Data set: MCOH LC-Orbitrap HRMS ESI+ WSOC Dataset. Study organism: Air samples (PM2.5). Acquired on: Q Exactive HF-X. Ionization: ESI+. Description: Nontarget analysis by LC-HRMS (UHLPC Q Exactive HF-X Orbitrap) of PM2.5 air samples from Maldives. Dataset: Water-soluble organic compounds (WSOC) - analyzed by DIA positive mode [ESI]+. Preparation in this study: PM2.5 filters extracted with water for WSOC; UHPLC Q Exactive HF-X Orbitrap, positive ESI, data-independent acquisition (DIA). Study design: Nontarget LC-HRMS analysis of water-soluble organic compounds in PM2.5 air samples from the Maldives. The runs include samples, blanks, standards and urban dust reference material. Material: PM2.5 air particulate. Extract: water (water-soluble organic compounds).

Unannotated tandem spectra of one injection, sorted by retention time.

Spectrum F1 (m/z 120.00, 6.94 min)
55.055 23
56.050 43
57.058 44
58.065 66
60.045 89
70.065 37
72.044 44
72.081 24
83.068 74
101.110 100

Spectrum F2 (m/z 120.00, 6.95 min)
55.055 25
56.050 44
57.058 40
58.065 67
60.045 99
70.065 35
72.044 48
83.068 78
100.079 31
101.110 100

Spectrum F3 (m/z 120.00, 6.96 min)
55.055 26
56.050 46
57.058 43
58.065 68
60.045 100
70.065 36
72.044 40
72.081 26
83.068 73
101.110 90

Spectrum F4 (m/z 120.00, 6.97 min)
56.050 44
57.058 45
58.065 66
60.045 100
70.065 38
72.044 43
72.081 27
83.068 83
100.079 27
101.110 96

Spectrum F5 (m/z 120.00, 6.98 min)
56.050 45
57.058 42
58.065 64
60.045 91
70.065 40
72.044 41
72.081 24
83.068 80
100.079 28
101.110 100

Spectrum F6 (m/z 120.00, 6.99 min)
56.050 43
57.058 36
58.065 69
60.045 100
70.065 39
72.044 39
72.081 26
83.068 75
100.079 27
101.110 92

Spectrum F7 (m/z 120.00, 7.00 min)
56.050 43
57.058 43
58.065 63
60.045 93
70.065 36
72.044 40
72.081 27
83.068 81
99.095 24
101.110 100

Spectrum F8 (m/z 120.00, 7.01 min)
56.050 45
57.058 40
58.065 66
60.045 100
70.065 38
72.044 38
72.081 25
83.068 81
100.079 28
101.110 92

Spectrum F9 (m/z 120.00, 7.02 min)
56.050 48
57.058 44
58.065 72
60.045 100
70.065 44
72.044 40
72.081 29
83.068 92
100.079 31
101.110 100

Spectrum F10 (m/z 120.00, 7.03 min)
56.050 44
57.058 44
58.065 71
60.045 95
70.065 38
72.044 36
72.081 27
83.068 92
100.079 27
101.110 100

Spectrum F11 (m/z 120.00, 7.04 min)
56.050 36
57.058 36
58.065 62
60.045 100
70.065 36
72.044 34
79.059 25
83.068 80
100.079 27
101.110 90

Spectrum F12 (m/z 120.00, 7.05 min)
56.050 48
57.058 44
58.065 74
59.073 27
60.045 100
70.065 39
72.044 41
72.081 28
83.068 88
101.110 96

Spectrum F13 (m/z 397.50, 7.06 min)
55.018 4
58.065 6
59.061 100
79.059 7
81.077 5
84.088 6
91.059 6
102.094 34
123.117 10
302.196 8

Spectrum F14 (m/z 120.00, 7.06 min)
56.050 45
57.058 44
58.065 74
59.073 26
60.045 99
70.065 42
72.044 40
83.068 89
100.079 31
101.110 100

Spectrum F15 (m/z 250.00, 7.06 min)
55.055 15
59.061 13
68.050 6
82.073 16
83.093 15
91.059 4
110.060 9
128.071 100
129.074 7
210.149 19

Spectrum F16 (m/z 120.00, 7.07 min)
55.055 26
56.050 45
57.058 33
58.065 64
60.045 100
70.065 35
72.044 30
83.068 81
100.079 33
101.110 80

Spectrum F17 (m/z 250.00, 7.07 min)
55.055 15
59.061 14
65.039 4
68.050 6
82.073 15
83.093 15
110.060 8
128.071 100
129.074 7
210.149 20

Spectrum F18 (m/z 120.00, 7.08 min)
56.050 42
57.058 36
58.065 66
59.073 26
60.045 100
70.065 37
72.044 28
83.068 84
100.079 30
101.110 81

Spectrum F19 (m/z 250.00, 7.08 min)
55.055 16
59.061 15
65.039 4
68.050 6
82.073 16
83.093 16
110.060 9
128.071 100
129.074 6
210.149 19

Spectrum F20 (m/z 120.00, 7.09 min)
56.050 48
57.058 41
58.065 75
59.073 29
60.045 100
70.065 40
72.044 37
72.081 29
83.068 95
101.110 100

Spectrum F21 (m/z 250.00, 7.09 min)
55.055 15
59.061 15
65.039 4
68.050 6
82.073 16
83.093 15
110.060 8
128.071 100
129.074 7
210.149 19

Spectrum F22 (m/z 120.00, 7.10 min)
55.055 28
56.050 42
57.058 39
58.065 66
60.045 100
70.065 39
72.044 32
83.068 86
100.079 33
101.110 88

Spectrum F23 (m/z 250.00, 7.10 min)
55.055 16
59.061 17
65.039 5
68.050 6
82.073 16
83.093 16
110.060 9
128.071 100
129.074 7
210.149 20

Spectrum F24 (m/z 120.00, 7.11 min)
56.050 43
57.058 35
58.065 65
60.045 100
70.065 36
72.044 31
81.077 26
83.068 80
100.079 32
101.110 82

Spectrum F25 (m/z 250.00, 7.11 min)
55.055 18
59.061 18
65.039 6
68.050 7
82.073 17
83.093 17
110.060 8
128.071 100
129.074 7
210.149 21

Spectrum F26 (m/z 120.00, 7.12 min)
56.050 42
57.058 38
58.065 69
60.045 100
70.065 32
72.044 30
83.068 81
91.059 26
100.079 30
101.110 79

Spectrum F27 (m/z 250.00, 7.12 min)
55.055 17
59.061 19
65.039 7
68.050 7
82.073 18
83.093 16
110.060 8
128.071 100
129.074 7
210.149 20

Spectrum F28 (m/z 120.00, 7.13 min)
55.055 35
56.050 40
57.058 31
58.065 65
60.045 100
70.065 33
72.044 28
83.068 78
100.079 27
101.110 79

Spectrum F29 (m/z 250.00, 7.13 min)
55.055 17
59.061 20
65.039 6
68.050 6
82.073 17
83.093 16
110.060 8
128.071 100
129.074 7
210.149 20

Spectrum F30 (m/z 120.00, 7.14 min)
55.055 73
56.050 43
57.058 40
58.065 69
60.045 100
70.065 35
72.044 28
83.068 85
100.079 27
101.110 90

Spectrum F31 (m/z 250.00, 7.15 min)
55.055 18
59.061 22
65.039 6
68.050 7
82.073 18
83.093 16
91.059 6
110.060 8
128.071 100
210.149 21

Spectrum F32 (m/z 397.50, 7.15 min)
55.018 3
55.055 5
58.065 4
59.061 100
79.059 6
81.077 4
91.059 6
100.116 13
102.094 15
123.117 4

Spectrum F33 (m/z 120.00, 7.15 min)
55.055 100
56.050 25
57.058 21
58.065 37
60.045 51
70.065 18
72.044 18
83.068 47
83.093 19
101.110 50

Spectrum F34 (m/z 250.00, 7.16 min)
55.055 17
59.061 19
68.050 7
82.073 19
83.093 17
91.059 6
110.060 8
128.071 100
129.074 7
210.149 21

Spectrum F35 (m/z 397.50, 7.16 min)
55.055 8
58.065 4
59.061 100
79.059 5
81.077 3
83.093 7
91.059 6
100.116 37
102.094 14
123.117 4

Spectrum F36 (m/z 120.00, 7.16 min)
55.055 100
56.050 10
57.058 7
58.065 16
60.045 23
70.065 8
83.068 19
83.093 21
100.079 8
101.110 20

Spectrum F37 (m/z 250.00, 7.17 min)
55.055 20
59.061 21
65.039 7
68.050 7
82.073 19
83.093 17
91.059 7
110.060 7
128.071 100
210.149 21

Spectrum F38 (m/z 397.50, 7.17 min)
55.018 3
55.055 13
58.065 4
59.061 100
79.059 5
83.093 14
91.059 6
100.116 72
101.118 5
102.094 10

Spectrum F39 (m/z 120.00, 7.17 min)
55.055 100
56.050 5
56.058 5
57.058 5
58.065 9
60.045 12
83.068 10
83.093 19
100.079 4
101.110 11

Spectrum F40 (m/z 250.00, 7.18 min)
55.055 19
59.061 18
65.039 7
68.050 7
82.073 20
83.093 18
91.059 7
100.116 8
128.071 100
210.149 21

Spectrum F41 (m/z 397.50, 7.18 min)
55.055 15
58.065 3
59.061 79
79.059 4
83.093 18
91.060 5
95.054 3
100.116 100
101.118 7
102.094 7

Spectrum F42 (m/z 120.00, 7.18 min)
53.003 3
55.055 100
56.050 3
56.058 5
57.058 3
58.065 5
60.045 7
83.068 7
83.093 22
101.110 7

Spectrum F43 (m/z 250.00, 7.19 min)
55.055 23
59.061 17
65.039 9
68.050 8
82.073 21
83.093 19
91.059 8
100.116 12
128.071 100
210.149 20

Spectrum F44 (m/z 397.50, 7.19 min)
55.055 17
58.065 2
59.061 69
79.059 4
83.093 20
91.059 4
95.053 2
100.115 100
101.118 7
102.094 4

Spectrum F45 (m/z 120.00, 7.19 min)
53.003 3
55.055 100
56.050 2
56.058 5
57.058 2
58.065 4
60.045 5
83.068 5
83.093 22
101.110 5

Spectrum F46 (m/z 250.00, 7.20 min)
55.055 20
59.061 15
65.039 7
68.050 7
82.073 20
83.093 19
91.059 8
100.116 14
128.071 100
210.149 21

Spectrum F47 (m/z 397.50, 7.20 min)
55.055 15
59.061 53
79.059 3
83.093 19
91.059 3
100.115 100
101.118 7
102.094 2

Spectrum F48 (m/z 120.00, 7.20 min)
53.003 3
53.039 2
55.055 100
56.058 5
58.065 3
60.045 4
83.068 3
83.093 21
101.110 4

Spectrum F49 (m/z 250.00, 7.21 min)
55.055 23
59.061 16
65.039 8
68.050 7
82.073 21
83.093 18
91.059 8
100.116 17
128.071 100
210.149 21

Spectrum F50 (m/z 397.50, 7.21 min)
55.055 14
59.061 46
79.059 2
83.093 18
91.059 3
100.115 100
101.118 7

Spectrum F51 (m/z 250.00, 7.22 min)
53.039 8
55.055 24
59.061 15
65.039 9
82.073 22
83.093 19
91.059 8
100.116 18
128.071 100
210.149 21

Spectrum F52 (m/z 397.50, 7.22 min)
55.055 14
59.061 41
79.059 2
83.093 19
91.059 3
100.115 100
101.118 7

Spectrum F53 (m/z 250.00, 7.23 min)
53.039 7
55.055 23
59.061 15
65.039 9
82.073 22
83.093 20
91.059 9
100.116 19
128.071 100
210.149 21

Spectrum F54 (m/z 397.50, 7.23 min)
55.055 15
59.061 42
83.093 19
91.059 2
100.115 100
101.118 7

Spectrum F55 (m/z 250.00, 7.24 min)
53.039 8
55.055 24
59.061 15
65.039 9
82.073 22
83.093 20
91.059 9
100.116 20
128.071 100
210.149 22

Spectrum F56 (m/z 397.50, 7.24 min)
55.055 13
59.061 36
83.093 18
91.059 2
100.115 100
101.118 7

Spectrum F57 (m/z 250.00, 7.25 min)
53.039 9
55.055 26
59.061 17
65.039 10
82.073 23
83.093 20
91.059 10
100.116 23
128.071 100
210.149 22

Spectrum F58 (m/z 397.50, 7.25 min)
55.055 15
59.061 39
83.093 19
91.059 2
100.115 100
101.118 7

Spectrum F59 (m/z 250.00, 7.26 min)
55.055 24
59.061 17
65.039 9
82.073 25
83.093 21
91.059 10
98.100 9
100.116 25
128.071 100
210.149 23

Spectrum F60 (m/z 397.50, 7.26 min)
55.055 15
59.061 40
83.093 19
91.059 2
100.115 100
101.118 7
